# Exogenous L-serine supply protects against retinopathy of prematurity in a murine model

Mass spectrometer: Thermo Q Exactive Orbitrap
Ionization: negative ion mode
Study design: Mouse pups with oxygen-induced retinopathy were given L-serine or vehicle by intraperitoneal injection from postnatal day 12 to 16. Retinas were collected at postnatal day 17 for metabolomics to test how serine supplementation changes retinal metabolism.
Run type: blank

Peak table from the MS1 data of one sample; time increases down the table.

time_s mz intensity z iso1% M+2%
1076 164.9380 5.3e3 - - -
1077 372.8646 7.0e3 - - -
1077 84.6939 6.9e3 - - -
1077 285.7985 5.6e3 - - -
1079 305.9264 6.7e3 - - -
1080 216.9206 1.3e4 - - -
1083 334.8719 6.3e3 - - -
1084 142.0151 1.7e4 - - -
1086 120.0203 2.0e4 - - -
1086 196.0515 1.6e4 - - -
1087 172.9150 2.5e4 - - -
1087 164.0102 2.2e4 - - -
1088 221.9022 5.2e3 - - -
1090 160.0502 9.3e3 - - -
1090 161.0452 6.8e3 - - -
1090 191.0926 6.0e3 - - -
1090 173.0455 5.9e3 - - -
1090 88.4871 5.5e3 - - -
1091 175.0611 1.1e4 - - -
1091 76.9808 8.9e3 - - -
1091 160.0615 5.7e3 - - -
1091 116.0241 5.5e3 - - -
1091 96.0554 5.1e3 - - -
1093 86.0316 5.2e3 - - -
1094 120.0193 2.3e4 - - -
1095 187.0612 7.2e3 - - -
1095 196.9428 5.1e3 - - -
1097 131.0349 2.6e4 - - -
1100 139.9975 5.5e3 - - -
1101 371.8671 9.7e3 - - -
1101 76.9568 9.0e3 - - -
1101 119.0396 8.6e3 - - -
1101 358.8792 5.7e3 - - -
1102 192.9838 6.5e3 - - -
1102 208.8342 5.3e3 - - -
1104 172.9150 2.5e4 - - -
1104 76.9564 1.0e4 - - -
1104 118.9918 9.7e3 - - -
1104 161.0448 5.5e3 - - -
1104 221.9037 5.2e3 - - -
1105 230.9032 6.2e3 - - -
1105 93.0001 5.5e3 - - -
1106 110.0234 5.4e3 - - -
1108 216.9204 1.3e4 - - -
1108 342.9966 5.7e3 - - -
1108 135.0550 5.2e3 - - -
1109 136.9351 2.0e4 - - -
1109 136.9900 5.1e3 - - -
1112 94.9621 3.1e4 - - -
1112 195.9381 1.5e4 - - -
1115 133.0393 5.4e3 - - -
1116 176.9279 2.4e4 - - -
1116 154.9806 1.3e4 - - -
1116 119.0389 1.1e4 - - -
1116 316.9266 6.6e3 - - -
1116 157.9877 5.0e3 - - -
1118 164.0340 7.0e3 - - -
1119 227.0346 5.3e3 - - -
1120 154.9815 1.2e4 - - -
1122 216.9204 1.4e4 - - -
1122 154.9118 1.2e4 - - -
1122 196.9028 6.7e3 - - -
1123 78.3839 6.2e3 - - -
1123 88.4879 5.4e3 - - -
1126 362.8209 1.2e4 - - -
1127 221.9032 5.6e3 - - -
1127 88.4868 5.4e3 - - -
1128 340.8389 2.4e4 - - -
1128 149.0454 5.7e3 - - -
1130 276.8375 5.3e3 - - -
1131 236.9202 6.0e3 - - -
1133 78.3828 7.4e3 - - -
1133 133.0393 6.0e3 - - -
1133 95.9748 5.6e3 - - -
1134 172.9155 2.7e4 - - -
1134 118.9920 1.0e4 - - -
1134 175.0610 8.2e3 - - -
1134 187.0613 7.1e3 - - -
1134 149.0452 6.9e3 - - -
1134 100.6785 5.0e3 - - -
1135 370.8677 2.8e4 - - -
1135 147.0283 9.3e3 - - -
1135 173.9606 7.2e3 - - -
1135 175.0418 5.2e3 - - -
1137 121.0198 6.1e3 - - -
1138 76.9809 9.7e3 - - -
1139 312.8978 1.6e4 - - -
1139 216.8291 7.6e3 - - -
1141 120.0189 3.1e4 - - -
1141 180.9901 5.7e3 - - -
1142 190.9293 1.4e4 - - -
1142 177.0390 5.1e3 - - -
1143 172.9162 2.4e4 - - -
1143 78.9730 7.0e3 - - -
1143 277.9994 6.3e3 - - -
1145 197.9925 2.9e4 - - -
1145 101.0051 8.0e3 - - -
1145 175.0611 7.1e3 - - -
1145 147.0105 5.1e3 - - -
1146 137.0262 1.7e4 - - -
1146 216.9205 1.3e4 - - -
1146 118.9926 8.3e3 - - -
1146 208.8343 5.1e3 - - -
1149 78.3830 8.5e3 - - -
1149 282.2509 5.5e3 - - -
1149 574.8725 5.4e3 - - -
1150 332.8830 1.1e4 - - -
1150 69.9156 5.6e3 - - -
1150 88.4870 5.3e3 - - -
1152 172.9986 1.8e4 - - -
1152 173.9605 7.5e3 - - -
1152 149.0451 5.7e3 - - -
1153 216.9205 1.4e4 - - -
1154 119.0396 8.5e3 - - -
1154 175.0607 5.1e3 - - -
1157 172.9162 2.4e4 - - -
1157 154.9118 1.0e4 - - -
1157 118.9926 7.7e3 - - -
1157 190.9173 5.1e3 - - -
1157 69.9157 5.1e3 - - -
1159 254.9055 1.4e4 - - -
1160 218.9750 1.5e4 - - -
1160 175.0610 5.7e3 - - -
1160 321.1000 5.3e3 - - -
1161 172.9973 2.2e4 - - -
1161 121.0198 6.7e3 - - -
1161 99.0187 5.3e3 - - -
1163 78.3839 6.3e3 - - -
1164 136.9351 1.9e4 - - -
1165 147.0284 8.2e3 - - -
1165 250.9804 5.4e3 - - -
1167 88.4867 5.5e3 - - -
1168 84.6921 6.9e3 - - -
1172 214.9129 7.7e3 - - -
1172 294.7640 5.2e3 - - -
1174 313.1745 5.1e3 - - -
1177 168.9793 2.2e4 - - -
1177 187.8651 1.4e4 - - -
1177 216.9205 1.2e4 - - -
1177 274.8797 1.0e4 - - -
1179 149.0455 6.2e3 - - -
1179 198.0771 5.2e3 - - -
1181 94.9954 2.1e4 - - -
1181 154.9106 1.3e4 - - -
1181 171.0663 9.0e3 - - -
1182 136.9351 1.8e4 - - -
1182 134.0393 5.1e3 - - -
1185 335.9368 6.0e3 - - -
1185 283.8002 5.3e3 - - -
1186 135.0285 2.3e4 - - -
1186 216.9205 1.5e4 - - -
1186 78.3829 7.7e3 - - -
1188 97.0394 5.1e3 - - -
1189 134.8634 8.9e3 - - -
1189 84.6926 6.0e3 - - -
1190 137.0262 1.7e4 - - -
1190 187.0609 6.5e3 - - -
1192 175.0611 7.9e3 - - -
1192 314.8723 7.7e3 - - -
1193 154.9808 1.3e4 - - -
1193 76.9809 1.1e4 - - -
1193 119.0389 1.1e4 - - -
1195 236.9202 5.9e3 - - -
1195 256.8894 5.7e3 - - -
1196 168.9474 2.1e4 - - -
1196 208.8343 5.5e3 - - -
1196 170.0810 5.4e3 - - -
1196 268.9233 5.3e3 - - -
1197 164.9380 6.0e3 - - -
1197 353.9473 5.2e3 - - -
1199 157.9423 5.5e3 - - -
1199 69.9154 5.1e3 - - -
1200 124.0060 6.1e3 - - -
1201 175.9529 1.0e4 - - -
1203 148.9718 1.9e4 - - -
1203 334.8787 7.3e3 - - -
1204 172.9155 2.9e4 - - -
1204 149.0453 1.3e4 - - -
1204 108.0190 1.3e4 - - -
1204 118.9922 1.1e4 - - -
1204 189.0767 1.0e4 - - -
1204 161.0449 6.4e3 - - -
1204 196.9019 5.7e3 - - -
1204 112.0391 5.4e3 - - -
1204 117.0183 5.3e3 - - -
1205 150.9367 2.0e4 - - -
1205 235.9199 7.9e3 - - -
1205 167.9857 7.0e3 - - -
1205 258.9568 5.1e3 - - -
1205 222.0291 5.1e3 - - -
1207 334.9374 2.0e4 - - -
1207 356.8607 7.5e3 - - -
1207 88.4873 5.6e3 - - -
1208 154.9818 1.1e4 - - -
1208 197.9962 1.1e4 - - -
1208 76.9813 7.9e3 - - -
1208 270.8796 7.0e3 - - -
1208 297.7671 6.6e3 - - -
1208 78.3832 5.9e3 - - -
1210 226.9493 1.6e4 - - -
1210 257.9595 9.5e3 - - -
1210 283.0300 7.6e3 - - -
1211 167.9819 3.1e4 1 13 -
1211 311.9005 2.6e4 - - -
1211 188.9643 2.6e4 - - -
1211 228.9142 2.3e4 - - -
1211 294.8870 2.3e4 - - -
1211 180.9900 5.9e3 - - -
1212 304.9267 2.7e4 - - -
1212 198.9898 2.0e4 - - -
1212 84.6928 6.6e3 - - -
1214 82.9529 2.5e4 - - -
1214 245.9594 7.5e3 - - -
1215 172.9151 3.0e4 - - -
1215 154.9112 1.3e4 - - -
1215 78.3830 7.1e3 - - -
1215 221.9039 5.7e3 - - -
1216 313.1742 5.1e3 - - -
1218 173.9605 8.4e3 - - -
1218 115.0387 5.1e3 - - -
1219 145.0506 2.3e4 - - -
1219 210.9125 2.2e4 - - -
1219 149.0455 7.5e3 - - -
1219 294.8947 6.4e3 - - -
1220 175.0611 7.5e3 - - -
1220 187.0613 6.6e3 - - -
1220 172.0615 6.5e3 - - -
1220 214.9128 6.4e3 - - -
1220 210.0772 5.6e3 - - -
1220 163.1114 5.2e3 - - -
1222 207.8286 1.3e4 - - -
1222 256.9013 1.1e4 - - -
1223 172.9972 2.3e4 - - -
1223 235.9524 1.9e4 - - -
1223 268.9069 1.6e4 - - -
1223 192.9019 9.4e3 - - -
1223 354.8648 7.3e3 - - -
1223 147.0284 6.6e3 - - -
1225 172.9164 1.7e4 - - -
1225 119.0389 1.0e4 - - -
1225 234.9277 8.8e3 - - -
1225 88.4869 5.9e3 - - -
1225 134.8647 5.9e3 - - -
1225 76.9569 5.7e3 - - -
1225 150.9457 5.6e3 - - -
1226 88.4873 5.6e3 - - -
1227 84.6928 6.1e3 - - -
1227 121.0198 6.0e3 - - -
1229 136.9352 1.9e4 - - -
1229 132.8665 1.3e4 - - -
1229 306.9237 6.0e3 - - -
1230 179.9819 6.0e3 - - -
1230 204.9383 5.7e3 - - -
1231 244.9599 2.8e4 - - -
1233 250.9052 1.2e4 - - -
1233 147.0284 8.3e3 - - -
1233 295.7689 8.0e3 - - -
1233 272.8755 6.5e3 - - -
1234 154.9118 1.1e4 - - -
1234 154.9818 8.4e3 - - -
1237 176.9279 2.0e4 - - -
1237 398.8232 1.2e4 - - -
1238 216.9205 1.2e4 - - -
1240 184.9929 2.0e4 - - -
1241 136.9351 1.5e4 - - -
1241 84.6927 6.5e3 - - -
1241 232.8946 6.1e3 - - -
1241 78.3834 6.0e3 - - -
1241 88.4873 5.3e3 - - -
1242 172.9150 2.6e4 - - -
1242 313.9299 1.8e4 - - -
1245 172.9982 2.3e4 - - -
1245 95.9844 5.4e3 - - -
1247 201.0768 5.2e3 - - -
1248 78.3834 5.8e3 - - -
1249 180.9901 6.7e3 - - -
1252 228.9570 1.1e4 - - -
1254 121.0198 5.6e3 - - -
1254 228.0878 5.2e3 - - -
1255 200.9436 7.4e3 - - -
1256 256.9133 1.2e4 - - -
1258 185.8670 1.5e4 - - -
1258 147.0284 6.5e3 - - -
1259 96.0078 6.2e3 - - -
1261 216.9206 1.4e4 - - -
1263 214.0721 5.6e3 - - -
1265 216.0878 5.6e3 - - -
1266 133.0393 5.4e3 - - -
1266 158.9427 5.3e3 - - -
1267 258.9677 5.8e3 - - -
1270 88.4866 5.9e3 - - -
1272 108.0190 1.4e4 - - -
1272 196.9346 1.3e4 - - -
1272 175.0613 1.1e4 - - -
1272 149.0456 9.2e3 - - -
1272 180.9901 8.4e3 - - -
1272 116.0241 6.1e3 - - -
1273 222.9256 1.2e4 - - -
1273 264.9074 5.8e3 - - -
1274 94.9629 3.0e4 - - -
1274 172.9163 1.5e4 - - -
1274 362.8775 8.7e3 - - -
1274 118.9926 8.2e3 - - -
1274 76.9568 8.0e3 - - -
1274 154.9119 7.8e3 - - -
1276 274.9239 9.4e3 - - -
1276 224.9147 8.7e3 - - -
1276 328.8901 5.7e3 - - -
1277 322.8851 1.5e4 - - -
1277 119.0390 1.0e4 - - -
1277 368.8826 5.8e3 - - -
1278 296.9060 5.4e3 - - -
1280 294.9289 6.8e3 - - -
1281 76.9809 9.2e3 - - -
1283 406.8673 5.1e3 - - -
1284 328.8782 1.7e4 - - -
1284 300.9031 1.6e4 - - -
1284 116.8986 5.9e3 - - -
1284 288.8857 5.6e3 - - -
1285 262.9182 9.5e3 - - -
1287 221.9050 5.3e3 - - -
1287 378.8515 5.2e3 - - -
1288 196.9343 1.3e4 - - -
1288 154.9107 8.4e3 - - -
1289 172.9151 1.8e4 - - -
1289 272.9207 6.4e3 - - -
1294 118.9918 1.0e4 - - -
1294 76.9564 9.2e3 - - -
1294 172.9991 6.7e3 - - -
1294 394.8498 6.4e3 - - -
1295 400.8670 1.7e4 - - -
1295 147.0285 6.1e3 - - -
1296 146.9646 9.4e3 - - -
1296 338.8590 9.4e3 - - -
1296 428.8488 6.4e3 - - -
1299 84.6909 6.4e3 - - -
1299 344.8639 5.1e3 - - -
1300 278.8922 8.3e3 - - -
1300 410.8239 6.4e3 - - -
1302 172.9159 1.7e4 - - -
1302 238.8995 1.1e4 - - -
1302 278.8803 1.0e4 - - -
1302 344.8523 9.6e3 - - -
1302 118.9925 8.9e3 - - -
1302 76.9567 8.5e3 - - -
1302 154.9119 6.9e3 - - -
1305 316.8767 1.0e4 - - -
1305 238.8876 8.4e3 - - -
1305 192.9019 7.6e3 - - -
1305 198.0772 5.7e3 - - -
1305 97.0394 5.1e3 - - -
1306 210.9126 1.3e4 - - -
1306 172.9277 1.3e4 - - -
1306 354.8328 5.8e3 - - -
1306 294.8661 5.7e3 - - -
1307 236.8599 1.2e4 - - -
1307 254.8736 9.7e3 - - -
1307 360.8380 6.5e3 - - -
1307 204.9384 5.3e3 - - -
1309 342.8244 2.0e4 - - -
1309 276.8526 1.3e4 - - -
1309 222.8841 1.1e4 - - -
1309 201.0768 5.1e3 - - -
1310 94.9959 3.1e4 - - -
1310 198.9040 9.5e3 - - -
1310 262.8769 9.0e3 - - -
1310 464.7629 8.7e3 - - -
1310 304.8685 7.4e3 - - -
1310 328.8486 7.1e3 - - -
1310 438.8162 6.7e3 - - -
1310 78.3827 5.9e3 - - -
1312 448.7887 2.1e4 - - -
1312 382.8170 1.8e4 - - -
1313 162.9462 7.7e3 - - -
1313 466.8022 7.1e3 - - -
1314 660.7174 8.5e3 - - -
1316 488.7812 8.4e3 - - -
1316 312.8747 7.9e3 - - -
1317 538.7793 1.7e4 - - -
1317 284.8973 1.5e4 - - -
1317 562.7977 1.3e4 - - -
1317 202.9980 5.7e3 - - -
1317 652.7303 5.7e3 - - -
1318 408.8538 3.0e4 - - -
1318 118.9563 2.2e4 - - -
1318 272.9207 1.3e4 - - -
1318 644.7435 1.3e4 - - -
1318 80.0105 1.2e4 - - -
1318 371.8455 1.1e4 - - -
1318 872.6461 8.5e3 - - -
1318 962.6359 7.8e3 - - -
1318 425.8271 5.4e3 - - -
1320 840.6980 1.2e4 - - -
1320 288.8947 1.1e4 - - -
1320 750.7078 1.0e4 - - -
1320 461.8354 7.6e3 - - -
1320 603.7705 7.6e3 - - -
1320 78.3829 6.1e3 - - -
1320 119.0236 5.9e3 - - -
1321 159.0081 3.0e4 - - -
